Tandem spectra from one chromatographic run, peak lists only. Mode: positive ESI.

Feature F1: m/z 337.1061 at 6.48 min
VERY STRONG, above 60% of base peak: 337.104
MEDIUM, 5-25%: 91.041 130.934 135.005 149.013 162.006 178.919 201.125 201.978 204.968 220.211 229.993 230.886 232.892 241.106 254.005 278.964 296.020 310.150 311.957 319.139 328.977

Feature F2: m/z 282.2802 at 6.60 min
VERY STRONG, above 60% of base peak: 282.282
MEDIUM, 5-25%: 95.084 252.272
WEAK, below 5%: 81.073 97.099 98.103 109.102 111.083 133.073 165.087 219.049 234.069 238.996 242.037 242.288 246.894 246.966 252.086 264.264 265.222 279.149 280.136

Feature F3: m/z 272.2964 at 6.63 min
VERY STRONG, above 60% of base peak: 272.297
MEDIUM, 5-25%: 91.056 93.020 135.008 147.114 164.039 178.986 183.997 189.086 229.980 240.102 253.105
WEAK, below 5%: 104.109 121.991 162.945 177.027 187.065 196.935 240.964 254.291 256.003

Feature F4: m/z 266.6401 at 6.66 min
VERY STRONG, above 60% of base peak: 104.107 184.075
STRONG, 25-60%: 112.991 118.918 154.941 172.950 180.961 190.963 228.979 258.048
MEDIUM, 5-25%: 81.069 86.098 105.111 136.928 158.203 159.869 198.967 213.022 229.990 253.145 258.134 259.057

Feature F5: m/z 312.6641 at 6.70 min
VERY STRONG, above 60% of base peak: 276.147
STRONG, 25-60%: 296.295
MEDIUM, 5-25%: 86.058 101.080 114.087 153.100 173.094 184.076 209.031 219.960 240.099 258.143 264.984 267.138 269.140 272.271 275.841 287.150 295.230 296.057 297.919 312.662

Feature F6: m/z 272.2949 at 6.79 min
VERY STRONG, above 60% of base peak: 272.295
MEDIUM, 5-25%: 159.963 190.964 195.016 216.975 248.164 254.278
WEAK, below 5%: 83.084 119.093 129.996 136.935 154.944 172.939 174.954 195.083 206.108 212.983 228.985 255.278

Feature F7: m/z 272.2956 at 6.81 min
VERY STRONG, above 60% of base peak: 272.295
MEDIUM, 5-25%: 154.944 172.967
WEAK, below 5%: 81.068 85.098 102.055 118.923 148.036 155.945 159.058 190.958 203.021 214.980 220.991 221.151 228.968 236.147 254.242 254.285 270.304

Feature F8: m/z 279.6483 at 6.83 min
VERY STRONG, above 60% of base peak: 104.106 118.079 136.977 149.009 162.945 194.133 228.988 234.949 241.777 245.034 255.973 263.097
STRONG, 25-60%: 105.068 118.917 131.009 154.940 160.039 180.958 220.939 226.929 247.951 270.143

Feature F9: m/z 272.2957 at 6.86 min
VERY STRONG, above 60% of base peak: 272.296
MEDIUM, 5-25%: 154.946 158.958 158.998 176.981 177.104 182.922 186.167 187.957 204.969 207.039 210.950 226.045 237.213 255.226 255.299 263.914

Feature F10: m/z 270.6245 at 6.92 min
VERY STRONG, above 60% of base peak: 118.919 136.928 172.953 190.964 246.994
STRONG, 25-60%: 154.942 172.007 210.967 225.035 232.983 252.229 254.287 257.018
MEDIUM, 5-25%: 91.051 115.962 195.021 201.044 216.972

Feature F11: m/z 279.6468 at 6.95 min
VERY STRONG, above 60% of base peak: 104.108 172.954 184.072
STRONG, 25-60%: 112.993 118.918 124.999 131.002 139.031 158.042 181.032 198.970 205.191 250.109 271.098
MEDIUM, 5-25%: 136.934 149.016 165.960 167.046 179.020 216.980 240.108 244.024

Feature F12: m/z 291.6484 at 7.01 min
VERY STRONG, above 60% of base peak: 93.075 104.105 124.991 136.934 151.107 154.942 169.012 172.954 184.072 244.022
STRONG, 25-60%: 116.060 131.004 131.063 149.003 181.027 197.154 198.970 210.973 213.117 247.115 275.148 280.064

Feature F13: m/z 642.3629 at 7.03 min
VERY STRONG, above 60% of base peak: 339.290
STRONG, 25-60%: 642.364
MEDIUM, 5-25%: 286.078 304.082 340.299 558.329 606.345
WEAK, below 5%: 188.092 220.035 268.060 624.354 625.357

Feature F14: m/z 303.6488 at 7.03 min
VERY STRONG, above 60% of base peak: 146.999 180.960 228.976
STRONG, 25-60%: 104.102 106.088 107.069 129.071 144.069 154.966 184.068 201.007 216.987 222.936 226.846 239.071 256.976 258.992 264.935 273.987 276.964 284.901 290.108

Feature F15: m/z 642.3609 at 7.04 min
VERY STRONG, above 60% of base peak: 339.291
STRONG, 25-60%: 642.365
MEDIUM, 5-25%: 188.093 189.096 220.036 304.077 340.290 559.327 606.326 606.352 624.357
WEAK, below 5%: 152.073 206.106 207.105 241.133 268.050 339.211 341.293 447.676 588.362 625.353 639.327

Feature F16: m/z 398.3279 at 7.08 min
VERY STRONG, above 60% of base peak: 398.327
MEDIUM, 5-25%: 85.029 184.075 331.225
WEAK, below 5%: 81.069 144.998 157.056 185.087 235.147 237.099 255.241 265.182 282.034 332.140 338.109 341.136 345.106 379.307 387.362 390.145 393.212 396.282

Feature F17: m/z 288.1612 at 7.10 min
VERY STRONG, above 60% of base peak: 184.073 240.097 277.158
STRONG, 25-60%: 88.041 136.932 268.153
MEDIUM, 5-25%: 104.109 125.003 154.942 172.955 181.003 187.061 189.829 190.964 216.982 217.988 228.996 241.985 246.981 277.099 278.125 281.073

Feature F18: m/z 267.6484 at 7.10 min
VERY STRONG, above 60% of base peak: 184.077 240.101
STRONG, 25-60%: 86.097 104.108 167.045 228.974 241.101
MEDIUM, 5-25%: 85.097 118.924 125.004 167.008 172.948 178.058 180.962 181.020 182.116 198.950 201.981 221.980 228.951 243.107 259.128

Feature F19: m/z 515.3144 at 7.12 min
VERY STRONG, above 60% of base peak: 146.981 184.074 313.278 459.249 515.312
STRONG, 25-60%: 140.070 433.232 449.198 496.344
MEDIUM, 5-25%: 86.096 104.109 125.001 240.103 314.279 317.075 440.502 446.100 467.210 497.358 506.220 508.773 513.700

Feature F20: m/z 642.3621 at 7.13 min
VERY STRONG, above 60% of base peak: 642.364
STRONG, 25-60%: 188.093 339.291
MEDIUM, 5-25%: 140.071 152.069 206.104 224.110 294.077 340.298 480.311 541.313 558.319 559.317 588.327 606.340 607.355 624.342
WEAK, below 5%: 124.075 134.058 170.085 515.332 540.310

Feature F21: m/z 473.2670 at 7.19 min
VERY STRONG, above 60% of base peak: 433.233 473.264
STRONG, 25-60%: 313.274
MEDIUM, 5-25%: 136.930 140.079 172.950 195.002 228.981 246.989 308.947 313.207 314.283 364.961 415.221 434.239 442.738 443.247 449.196 450.205 451.749 452.254 467.204

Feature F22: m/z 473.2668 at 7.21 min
VERY STRONG, above 60% of base peak: 433.231
STRONG, 25-60%: 313.276 473.269
MEDIUM, 5-25%: 136.935 172.023 184.078 228.979 242.018 254.819 308.953 348.671 353.047 353.266 360.696 387.151 415.231 428.194 442.781 449.200 452.248 455.746 470.400

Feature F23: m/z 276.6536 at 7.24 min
VERY STRONG, above 60% of base peak: 109.100 167.046 239.236
STRONG, 25-60%: 104.106 118.923 124.999 136.935 144.186 175.110 184.073 195.142 210.970 212.965 228.944 228.978 233.137 240.099 247.004 256.009 268.153 269.990 273.002

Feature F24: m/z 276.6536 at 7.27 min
VERY STRONG, above 60% of base peak: 112.990 131.006 216.983 240.102 255.997 268.148 268.800
STRONG, 25-60%: 128.156 136.934 150.040 167.047 170.916 172.955 184.072 198.973 205.082 205.999 213.002 246.043 259.142 271.965 274.046

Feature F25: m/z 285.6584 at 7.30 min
VERY STRONG, above 60% of base peak: 277.155
STRONG, 25-60%: 99.114 104.108 118.920 124.999 131.003 148.111 167.148 172.953 180.959 191.945 198.967 212.944 217.984 226.018 240.000 243.144 263.005 267.711 267.874 277.242 277.919

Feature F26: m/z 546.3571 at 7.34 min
VERY STRONG, above 60% of base peak: 544.341 546.353
STRONG, 25-60%: 146.982 184.073 485.260
MEDIUM, 5-25%: 86.098 104.106 125.000 164.995 185.080 339.294 340.293 459.246 486.276
WEAK, below 5%: 97.100 258.105 475.222 476.223 526.507 528.355 543.329 543.776

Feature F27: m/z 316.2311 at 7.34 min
VERY STRONG, above 60% of base peak: 316.229
STRONG, 25-60%: 299.208
MEDIUM, 5-25%: 85.100 149.058 185.778 212.243 227.188 270.229 271.232 296.307 297.304
WEAK, below 5%: 81.072 130.069 159.118 180.019 192.186 225.047 235.980 256.001 286.003 314.310 314.351

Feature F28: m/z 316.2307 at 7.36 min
VERY STRONG, above 60% of base peak: 316.229
STRONG, 25-60%: 212.235
MEDIUM, 5-25%: 93.062 106.090 116.054 135.115 149.061 177.053 227.046 270.216 300.027 314.239 314.283
WEAK, below 5%: 76.021 111.115 115.057 137.131 238.254 277.030 296.292 299.198 314.686

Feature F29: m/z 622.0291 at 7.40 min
VERY STRONG, above 60% of base peak: 622.027
STRONG, 25-60%: 619.367
MEDIUM, 5-25%: 153.084 188.093 220.034 234.992 248.919 352.955 393.974 415.962 477.991 499.283 518.264 540.004 590.336 608.357 620.380
WEAK, below 5%: 185.959 247.925 333.920 414.970 615.286

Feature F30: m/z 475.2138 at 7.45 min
VERY STRONG, above 60% of base peak: 339.290
STRONG, 25-60%: 308.296 475.216
MEDIUM, 5-25%: 83.089 109.100 136.933 144.003 155.012 228.981 339.219 419.194 432.663 447.694 448.253 451.211 462.301
WEAK, below 5%: 113.096 154.932 161.133 308.240 405.179 457.252

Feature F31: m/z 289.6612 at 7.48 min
VERY STRONG, above 60% of base peak: 240.097 256.007
STRONG, 25-60%: 93.069 104.110 166.027 184.077 185.074 198.963 214.940 272.017 277.151 281.158
MEDIUM, 5-25%: 139.032 142.981 146.971 158.001 205.986 242.967 257.998 258.123 272.151 282.959

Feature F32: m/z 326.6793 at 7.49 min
VERY STRONG, above 60% of base peak: 290.165
STRONG, 25-60%: 104.108 184.070 240.098 301.168
MEDIUM, 5-25%: 83.077 91.056 112.987 133.103 149.016 167.044 190.965 213.045 228.966 253.140 267.158 284.855 290.125 291.159 299.203 301.674 314.132

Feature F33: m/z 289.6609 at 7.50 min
VERY STRONG, above 60% of base peak: 184.074 240.100
STRONG, 25-60%: 83.087 93.070 107.092 118.922 124.999 214.939 241.106 256.004 274.013 288.151
MEDIUM, 5-25%: 87.084 97.100 150.981 166.206 176.051 190.962 195.060 199.044 258.019 265.255

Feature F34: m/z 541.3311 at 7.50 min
VERY STRONG, above 60% of base peak: 485.265 541.333
STRONG, 25-60%: 104.107
MEDIUM, 5-25%: 86.095 146.982 162.947 184.074 339.290 475.214 486.268 504.342
WEAK, below 5%: 180.958 198.970 216.976 228.978 339.223 340.294 504.286 505.349 507.501 511.790

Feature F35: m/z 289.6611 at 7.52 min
VERY STRONG, above 60% of base peak: 240.099
STRONG, 25-60%: 97.069 97.104 135.117 136.931 184.070 214.941 237.989 270.965 274.040 280.138 284.017 288.142
MEDIUM, 5-25%: 104.103 125.000 149.015 162.945 169.012 234.086 256.000 274.013 281.151

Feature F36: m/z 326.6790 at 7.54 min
VERY STRONG, above 60% of base peak: 290.162
STRONG, 25-60%: 184.073
MEDIUM, 5-25%: 83.086 136.933 162.944 166.063 192.958 210.967 216.975 267.254 280.795 280.837 283.080 294.097 296.062 299.110 301.171 302.013 307.140 310.172 310.315 326.681

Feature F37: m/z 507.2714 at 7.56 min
VERY STRONG, above 60% of base peak: 507.273
STRONG, 25-60%: 184.076
MEDIUM, 5-25%: 176.995 195.002 313.273 327.291 495.262
WEAK, below 5%: 98.984 104.111 184.052 365.271 365.294 366.305 366.339 382.992 415.222 449.939 470.103 497.184 502.512 504.293 505.261

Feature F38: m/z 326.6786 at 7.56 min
VERY STRONG, above 60% of base peak: 104.108 160.038 184.069 188.994 190.968 281.164 283.948 290.117 301.171 312.284
STRONG, 25-60%: 81.031 149.008 154.942 157.099 229.987 278.988 280.826 283.925 290.150 298.066 325.168 326.684

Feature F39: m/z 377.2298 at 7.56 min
VERY STRONG, above 60% of base peak: 184.073 377.227
MEDIUM, 5-25%: 120.079 124.999 135.127 143.011 152.163 162.108 185.074 314.133 320.002 339.214 343.389 375.213
WEAK, below 5%: 183.211 185.091 240.104 305.092 310.077 317.196 355.191 375.264

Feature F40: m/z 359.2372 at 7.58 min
VERY STRONG, above 60% of base peak: 359.236
STRONG, 25-60%: 256.213 342.254
MEDIUM, 5-25%: 81.066 84.087 97.102 116.017 116.054 121.107 122.107 153.068 172.915 241.104 247.100 253.167 258.003 270.229 282.244 313.920 314.250 342.089 353.687

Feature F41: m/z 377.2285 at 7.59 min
VERY STRONG, above 60% of base peak: 377.232
STRONG, 25-60%: 184.074
MEDIUM, 5-25%: 124.900 125.002 132.014 134.997 185.081 325.230 347.997 364.107
WEAK, below 5%: 115.049 180.103 195.001 197.936 203.139 208.972 254.103 333.159 334.966 351.084 369.203 375.212

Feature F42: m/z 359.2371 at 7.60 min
VERY STRONG, above 60% of base peak: 359.237
STRONG, 25-60%: 256.213 342.241
MEDIUM, 5-25%: 144.013 149.135 150.990 162.017 182.014 198.224 199.094 213.162 223.031 256.188 256.265 257.212 292.794 296.242 306.050 313.029 314.258 320.120 342.134

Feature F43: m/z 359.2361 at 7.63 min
VERY STRONG, above 60% of base peak: 359.239
STRONG, 25-60%: 256.211
MEDIUM, 5-25%: 83.088 110.993 115.961 121.099 130.053 175.079 184.077 198.222 254.936 267.022 276.984 285.275 303.116 326.973 327.891 341.037 342.134 342.299 344.170 357.258

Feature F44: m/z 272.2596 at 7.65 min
VERY STRONG, above 60% of base peak: 190.968 235.107 254.254 261.145 262.136
STRONG, 25-60%: 95.085 118.920 136.928 172.953 179.909 207.214 209.009 225.221 229.989 230.974 245.274 247.913 251.872 260.038 262.329 270.275
MEDIUM, 5-25%: 252.134

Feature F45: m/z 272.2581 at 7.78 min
VERY STRONG, above 60% of base peak: 272.256
MEDIUM, 5-25%: 90.057 125.000 144.082 172.077 172.957 184.115 186.123 186.958 187.992 200.142 225.019 225.221 228.942 237.008 238.726 243.189 244.201 244.260 248.096 254.221 254.250

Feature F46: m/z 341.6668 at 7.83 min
VERY STRONG, above 60% of base peak: 341.670
STRONG, 25-60%: 86.058 95.085 104.071 136.930 137.130 154.941 163.080 190.963 258.003 294.973 314.029 315.181 323.650 332.662 333.161
MEDIUM, 5-25%: 184.078 184.917 220.008 284.130 301.096 339.241

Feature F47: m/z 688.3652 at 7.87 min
VERY STRONG, above 60% of base peak: 166.047 670.361 688.361
STRONG, 25-60%: 196.065 214.076 341.310 604.313
MEDIUM, 5-25%: 150.056 154.058 168.065 186.077 215.074 232.083 449.986 526.317 549.254 605.329 616.326 634.338 652.352 653.341 671.346

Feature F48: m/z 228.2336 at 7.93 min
VERY STRONG, above 60% of base peak: 228.233
MEDIUM, 5-25%: 88.076 144.990 168.976 181.974 184.997 186.956 195.150 200.977 203.978 211.167
WEAK, below 5%: 143.958 182.114

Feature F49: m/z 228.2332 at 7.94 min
VERY STRONG, above 60% of base peak: 228.234
MEDIUM, 5-25%: 102.091 115.965 128.977 130.966 159.031 200.978 204.963 215.052 220.101

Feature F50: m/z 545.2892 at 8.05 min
VERY STRONG, above 60% of base peak: 341.305 477.225 545.293
STRONG, 25-60%: 120.962 146.984 208.000 341.268 395.479 461.263 487.291 495.237 526.317 529.373
MEDIUM, 5-25%: 106.051 136.930 154.942 228.981 342.315 443.250 493.277 496.237 501.775

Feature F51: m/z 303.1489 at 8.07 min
VERY STRONG, above 60% of base peak: 88.040 136.931 154.942 172.953 210.967 228.979
STRONG, 25-60%: 118.920 190.963 192.959 270.149 279.155 281.150 288.157
MEDIUM, 5-25%: 83.084 106.045 184.046 246.976 246.995 270.014 276.105 290.162 292.138

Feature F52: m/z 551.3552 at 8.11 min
VERY STRONG, above 60% of base peak: 551.356
MEDIUM, 5-25%: 461.264 548.298
WEAK, below 5%: 115.958 158.128 184.073 207.999 276.106 297.160 307.679 341.312 371.262 435.767 455.153 462.256 465.250 496.201 526.003 537.001 548.093 549.294 549.596

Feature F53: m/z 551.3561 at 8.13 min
VERY STRONG, above 60% of base peak: 551.359
MEDIUM, 5-25%: 461.268 548.293 549.295
WEAK, below 5%: 120.964 159.067 189.984 199.096 207.997 210.967 285.974 287.145 314.116 341.302 390.284 461.217 462.265 465.242 501.591 533.048 548.365 549.247

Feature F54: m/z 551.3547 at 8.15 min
VERY STRONG, above 60% of base peak: 551.355
STRONG, 25-60%: 548.296
MEDIUM, 5-25%: 104.107 184.075 207.999 341.307 443.253 461.263 489.280 524.378 527.993 548.352 549.302
WEAK, below 5%: 105.112 120.967 123.121 174.031 187.098 234.930 288.948 548.218 549.365

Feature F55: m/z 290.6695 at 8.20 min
VERY STRONG, above 60% of base peak: 104.105 167.042 216.981 282.168
STRONG, 25-60%: 118.919 162.945 166.098 168.039 168.104 172.010 178.053 182.106 185.934 195.041 211.974 214.057 234.932 240.109 249.114 253.998 267.267 274.015

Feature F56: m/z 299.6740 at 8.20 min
VERY STRONG, above 60% of base peak: 299.676
STRONG, 25-60%: 184.073 291.169
MEDIUM, 5-25%: 104.109 111.119 112.991 118.921 130.998 136.934 154.938 158.038 184.192 198.973 210.967 228.976 246.990 273.003 281.858 281.893 286.821 291.690 294.771

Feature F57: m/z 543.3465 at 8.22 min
VERY STRONG, above 60% of base peak: 104.108 487.279 543.347
MEDIUM, 5-25%: 86.094 184.076 341.307 342.302 343.660 477.226 488.289 495.248 506.288 506.355 507.511 513.808
WEAK, below 5%: 105.107 152.145 372.232 421.199 487.191 498.492 499.496

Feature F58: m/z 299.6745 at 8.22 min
VERY STRONG, above 60% of base peak: 184.076 291.168
STRONG, 25-60%: 95.088 133.071 136.935 144.989 174.927 199.974 227.037 233.033 250.268 282.177 290.882 291.216
MEDIUM, 5-25%: 112.990 118.922 198.971 207.063 210.972 221.076 257.251 277.017

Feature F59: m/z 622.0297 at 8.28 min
VERY STRONG, above 60% of base peak: 622.029
MEDIUM, 5-25%: 125.990 243.941 441.321 477.986 519.519 524.357 540.013 619.364
WEAK, below 5%: 202.122 321.243 331.954 387.692 417.212 475.961 483.844 493.127 499.242 517.772 522.754 549.416 558.017

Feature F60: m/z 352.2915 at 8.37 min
VERY STRONG, above 60% of base peak: 184.074
STRONG, 25-60%: 264.270 343.287
MEDIUM, 5-25%: 125.000 135.118 140.041 166.063 177.119 183.137 185.076 197.977 198.945 223.233 261.211 265.271 294.680 300.146 308.098 324.060 350.189 350.306
WEAK, below 5%: 344.786

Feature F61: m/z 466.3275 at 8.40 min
VERY STRONG, above 60% of base peak: 466.324
STRONG, 25-60%: 294.318
MEDIUM, 5-25%: 172.155 184.063 216.891 216.981 227.036 253.269 255.951 263.030 267.131 279.087 284.042 295.315 303.199 312.336 327.191 337.217 389.424 423.281 425.755 448.325

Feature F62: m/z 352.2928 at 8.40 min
VERY STRONG, above 60% of base peak: 184.074
STRONG, 25-60%: 264.268
MEDIUM, 5-25%: 125.000 172.021 256.269 265.271 343.283 343.790 350.191
WEAK, below 5%: 85.102 124.009 131.091 149.138 151.096 185.074 256.236 266.945 314.295 322.265 332.321 343.421 344.292

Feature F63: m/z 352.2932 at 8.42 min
VERY STRONG, above 60% of base peak: 184.074
STRONG, 25-60%: 125.002 264.270
MEDIUM, 5-25%: 86.094 93.038 96.080 117.077 130.081 185.084 202.952 233.204 256.265 265.247 265.285 304.927 315.158 332.364 333.066 335.340 343.282 343.795 344.273

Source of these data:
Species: Mus musculus
MS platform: Bruker impact HD (Q-TOF)
Preparation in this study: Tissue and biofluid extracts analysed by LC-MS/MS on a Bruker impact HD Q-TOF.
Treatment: poly(I:C) (maternal immune stimulation)
Material: fetal intestine
Time: embryonic day 17.5
Project: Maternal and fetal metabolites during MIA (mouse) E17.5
